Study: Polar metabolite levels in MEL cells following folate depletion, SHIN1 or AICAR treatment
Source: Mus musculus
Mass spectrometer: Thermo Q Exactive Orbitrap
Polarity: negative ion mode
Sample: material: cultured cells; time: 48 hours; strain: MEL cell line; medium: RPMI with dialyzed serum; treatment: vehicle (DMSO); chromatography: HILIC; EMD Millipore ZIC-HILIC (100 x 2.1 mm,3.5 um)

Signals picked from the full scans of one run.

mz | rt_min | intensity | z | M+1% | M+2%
89.024 | 8.43 | 1.0e7 | - | - | -
135.412 | 8.43 | 1.1e6 | - | - | -
313.023 | 8.47 | 3.0e7 | - | - | -
135.035 | 8.47 | 3.0e7 | - | - | -
135.038 | 8.47 | 6.9e6 | - | - | -
279.068 | 8.47 | 2.5e6 | - | - | -
429.073 | 8.47 | 2.0e6 | - | - | -
130.998 | 8.47 | 1.6e6 | - | - | -
315.019 | 8.47 | 1.2e6 | - | - | -
96.969 | 8.51 | 7.9e6 | - | - | -
281.051 | 8.54 | 3.5e7 | 1 | 10 | -
98.967 | 8.54 | 4.1e6 | - | - | -
144.006 | 8.54 | 2.6e6 | - | - | -
145.007 | 8.54 | 2.4e6 | - | - | -
315.056 | 8.54 | 2.3e6 | - | - | -
192.988 | 8.54 | 1.4e6 | - | - | -
187.024 | 8.54 | 1.1e6 | - | - | -
96.970 | 8.58 | 9.6e6 | - | - | -
145.020 | 8.58 | 4.6e6 | - | - | -
87.009 | 8.58 | 3.7e6 | - | - | -
71.014 | 8.58 | 2.2e6 | - | - | -
128.035 | 8.58 | 2.1e6 | - | - | -
197.807 | 8.58 | 1.0e6 | - | - | -
145.014 | 8.62 | 7.9e8 | 1 | 6 | 1
291.035 | 8.62 | 2.1e7 | 1 | 13 | 2
115.003 | 8.62 | 1.8e7 | 1 | 4 | -
335.042 | 8.62 | 1.2e7 | 1 | 11 | 59
180.991 | 8.62 | 1.2e7 | 1 | 7 | 35
105.019 | 8.62 | 1.0e7 | - | - | -
214.996 | 8.62 | 3.9e6 | - | - | -
391.032 | 8.62 | 1.6e6 | - | - | -
216.993 | 8.62 | 1.5e6 | - | - | -
288.040 | 8.62 | 1.4e6 | - | - | -
191.019 | 8.66 | 1.7e7 | 1 | 8 | -
129.019 | 8.66 | 1.0e7 | 1 | 5 | -
145.008 | 8.66 | 5.3e6 | - | - | -
289.037 | 8.66 | 5.3e6 | 1 | 10 | -
334.046 | 8.66 | 3.1e6 | - | - | -
145.060 | 8.66 | 1.1e6 | - | - | -
379.032 | 8.66 | 1.1e6 | - | - | -
190.035 | 8.66 | 1.0e6 | - | - | -
323.042 | 8.70 | 3.4e6 | - | - | -
134.046 | 8.73 | 1.4e6 | - | - | -
161.009 | 8.77 | 5.8e6 | 1 | 7 | 2
275.040 | 8.77 | 3.3e6 | 1 | 13 | 4
207.051 | 8.77 | 1.5e6 | - | - | -
174.040 | 8.77 | 1.3e6 | - | - | -
128.983 | 8.77 | 1.0e6 | - | - | -
118.051 | 8.81 | 1.6e6 | - | - | -
201.051 | 8.85 | 2.0e7 | 1 | 8 | 1
315.056 | 8.85 | 1.5e6 | 1 | 8 | -
154.062 | 8.85 | 1.5e6 | - | - | -
350.072 | 8.85 | 1.3e6 | - | - | -
345.074 | 8.88 | 4.1e6 | 1 | 12 | 2
153.019 | 8.88 | 2.5e6 | 1 | 9 | -
141.030 | 8.88 | 1.9e6 | 1 | 5 | 13
344.078 | 8.88 | 1.1e6 | - | - | -
171.006 | 8.92 | 2.0e7 | 1 | 4 | -
318.095 | 8.92 | 1.7e7 | 1 | 10 | 2
88.040 | 8.92 | 6.8e6 | - | - | -
256.095 | 8.92 | 3.7e6 | 1 | 9 | -
197.022 | 8.92 | 3.4e6 | 1 | 5 | -
375.085 | 8.92 | 1.1e6 | 1 | 21 | -
439.148 | 8.92 | 1.0e6 | 1 | 22 | -
165.040 | 8.96 | 4.4e7 | 1 | 5 | 1
130.051 | 8.96 | 2.7e7 | 1 | 6 | 1
309.063 | 8.96 | 2.5e7 | 1 | 10 | 2
339.074 | 8.96 | 1.0e7 | 1 | 11 | -
308.067 | 8.96 | 6.2e6 | - | - | -
94.980 | 9.00 | 5.5e6 | - | - | -
338.077 | 9.00 | 2.3e6 | - | - | -
155.994 | 9.03 | 9.2e6 | 1 | 5 | -
353.053 | 9.03 | 1.1e6 | 1 | 17 | -
142.998 | 9.03 | 1.0e6 | - | - | -
88.040 | 9.07 | 8.4e6 | - | - | -
318.083 | 9.07 | 1.8e6 | 1 | 12 | -
185.020 | 9.15 | 5.0e6 | 1 | 5 | 4
113.035 | 9.15 | 3.8e6 | 1 | 4 | -
304.067 | 9.22 | 7.1e6 | 1 | 12 | -
346.056 | 9.22 | 1.2e6 | 1 | 13 | -
145.062 | 9.26 | 2.2e7 | 1 | 6 | 1
319.047 | 9.26 | 3.8e6 | 1 | 11 | -
127.051 | 9.26 | 1.4e6 | 1 | 5 | -
218.066 | 9.30 | 1.2e6 | - | - | -
662.102 | 9.34 | 7.0e6 | 1 | 26 | 6
115.003 | 9.34 | 4.2e6 | - | - | -
540.053 | 9.34 | 3.3e6 | 1 | 17 | 4
351.057 | 9.34 | 1.3e6 | - | - | -
131.046 | 9.38 | 2.4e7 | 1 | 4 | -
175.024 | 9.41 | 1.9e8 | 1 | 7 | 1
362.036 | 9.41 | 3.2e7 | 1 | 14 | 3
174.017 | 9.41 | 2.9e6 | - | - | -
359.042 | 9.41 | 2.6e6 | 1 | 14 | -
86.025 | 9.45 | 5.7e6 | 1 | 2 | -
141.006 | 9.45 | 3.4e6 | - | - | -
186.004 | 9.49 | 2.6e8 | 1 | 7 | 1
114.019 | 9.49 | 1.0e8 | 1 | 5 | 1
142.014 | 9.49 | 3.1e6 | 1 | 4 | -
70.030 | 9.49 | 1.2e6 | - | - | -
373.016 | 9.53 | 2.4e7 | 1 | 14 | 3
141.006 | 9.53 | 5.2e6 | 1 | 7 | -
394.998 | 9.53 | 3.2e6 | 1 | 15 | -
207.986 | 9.53 | 1.3e6 | 1 | 9 | -
389.011 | 9.57 | 2.0e6 | 1 | 14 | -
186.014 | 9.57 | 1.5e6 | - | - | -
279.052 | 9.64 | 2.9e6 | 1 | 8 | -
104.035 | 9.64 | 1.1e6 | - | - | -
134.047 | 9.68 | 1.6e6 | 1 | 6 | -
173.020 | 9.68 | 1.1e6 | - | - | -
306.076 | 9.72 | 2.6e7 | 1 | 11 | 4
74.025 | 9.72 | 1.4e6 | - | - | -
318.046 | 9.76 | 1.2e7 | 1 | 14 | 3
214.048 | 9.76 | 6.0e6 | 1 | 5 | 2
193.035 | 9.76 | 3.9e6 | 1 | 7 | -
129.038 | 9.76 | 1.2e6 | - | - | -
146.039 | 9.76 | 1.1e6 | - | - | -
203.019 | 9.79 | 2.7e6 | 1 | 7 | -
146.046 | 9.83 | 3.3e8 | 1 | 6 | 1
128.035 | 9.83 | 4.6e7 | 1 | 5 | 1
102.056 | 9.83 | 1.7e7 | 1 | 4 | -
152.059 | 9.83 | 3.4e6 | - | - | -
168.027 | 9.83 | 2.6e6 | 1 | 6 | -
315.080 | 9.83 | 2.6e6 | 1 | 13 | -
174.040 | 9.83 | 1.2e6 | - | - | -
305.051 | 9.83 | 1.0e6 | - | - | -
329.111 | 9.87 | 3.4e6 | 1 | 11 | -
318.083 | 9.87 | 1.9e6 | 1 | 14 | -
87.008 | 9.87 | 1.1e6 | - | - | -
408.078 | 9.91 | 1.9e7 | 1 | 15 | 3
244.059 | 9.91 | 6.7e6 | 1 | 7 | -
96.969 | 9.91 | 6.6e6 | - | - | -
182.058 | 9.91 | 6.4e6 | 1 | 5 | -
261.072 | 9.95 | 1.0e6 | 1 | 11 | -
132.030 | 9.98 | 2.7e7 | 1 | 5 | 1
137.040 | 9.98 | 4.1e6 | - | - | -
75.009 | 10.02 | 3.8e6 | 1 | 2 | -
308.079 | 10.02 | 2.3e6 | 1 | 14 | -
335.042 | 10.02 | 1.2e6 | 1 | 14 | 10
94.980 | 10.06 | 6.0e6 | - | - | -
337.106 | 10.06 | 3.6e6 | 1 | 10 | 3
322.078 | 10.06 | 3.3e6 | 1 | 11 | 2
435.078 | 10.06 | 2.8e6 | 1 | 17 | -
364.069 | 10.06 | 1.3e6 | 1 | 15 | -
297.036 | 10.06 | 1.0e6 | 1 | 15 | -
164.056 | 10.10 | 4.2e7 | 1 | 5 | 1
274.056 | 10.10 | 6.6e6 | 1 | 11 | 2
304.067 | 10.10 | 1.1e6 | 1 | 14 | -
337.055 | 10.17 | 7.6e6 | 1 | 9 | -
426.022 | 10.17 | 4.8e6 | 1 | 12 | 3
147.030 | 10.21 | 7.5e6 | 1 | 6 | 1
115.003 | 10.21 | 1.5e6 | 1 | 4 | -
87.009 | 10.21 | 1.4e6 | - | - | -
606.074 | 10.25 | 2.2e7 | 1 | 20 | 5
117.019 | 10.25 | 4.9e6 | 1 | 4 | -
302.533 | 10.25 | 4.7e6 | 2 | 21 | -
613.141 | 10.29 | 1.4e6 | 1 | 25 | 6
258.038 | 10.33 | 2.3e6 | 1 | 6 | -
100.004 | 10.33 | 1.4e6 | - | - | -
202.072 | 10.33 | 1.1e6 | 1 | 9 | -
231.014 | 10.37 | 1.2e6 | 1 | 8 | -
191.019 | 10.40 | 6.7e6 | 1 | 7 | 1
129.019 | 10.40 | 3.5e6 | 1 | 6 | -
209.030 | 10.40 | 1.3e6 | 1 | 7 | 3
231.051 | 10.40 | 1.0e6 | 1 | 11 | -
105.019 | 10.48 | 5.5e6 | - | - | -
145.014 | 10.48 | 1.1e6 | 1 | 5 | -
163.025 | 10.52 | 3.6e6 | 1 | 6 | 1
207.014 | 10.52 | 3.2e6 | 1 | 7 | 1
185.009 | 10.60 | 1.1e6 | 1 | 8 | -
321.026 | 10.64 | 2.6e6 | 1 | 9 | -
259.022 | 10.71 | 1.6e6 | 1 | 8 | -
86.025 | 10.71 | 1.6e6 | - | - | -
134.017 | 10.71 | 1.4e6 | - | - | -
185.020 | 10.71 | 1.2e6 | 1 | 8 | -
105.019 | 10.75 | 1.3e8 | 1 | 3 | 1
177.004 | 10.75 | 2.4e7 | 1 | 6 | 1
206.030 | 10.75 | 4.6e6 | 1 | 6 | -
174.004 | 10.75 | 4.2e6 | 1 | 6 | -
355.015 | 10.75 | 4.1e6 | 1 | 11 | 3
392.027 | 10.75 | 3.6e6 | 1 | 11 | -
130.014 | 10.75 | 2.9e6 | 1 | 4 | -
112.004 | 10.75 | 2.7e6 | 1 | 5 | -
396.971 | 10.75 | 2.3e6 | 1 | 17 | 13
102.019 | 10.75 | 1.8e6 | - | - | -
376.997 | 10.75 | 1.4e6 | 1 | 11 | -
363.001 | 10.79 | 1.0e8 | 1 | 12 | 3
133.014 | 10.79 | 9.0e7 | 1 | 5 | 1
362.005 | 10.79 | 2.5e7 | - | - | -
319.011 | 10.79 | 1.4e7 | 1 | 10 | 3
115.003 | 10.79 | 7.8e6 | 1 | 6 | -
318.015 | 10.79 | 3.3e6 | - | - | -
333.059 | 10.79 | 2.3e6 | 1 | 14 | -
275.021 | 10.79 | 1.8e6 | - | - | -
114.019 | 10.79 | 1.8e6 | - | - | -
94.980 | 10.83 | 6.1e6 | - | - | -
86.025 | 10.83 | 5.4e6 | 1 | 3 | -
158.009 | 10.83 | 2.3e6 | - | - | -
198.986 | 10.83 | 1.0e6 | - | - | -
179.056 | 10.86 | 5.8e6 | 1 | 7 | -
96.969 | 10.86 | 1.9e6 | - | - | -
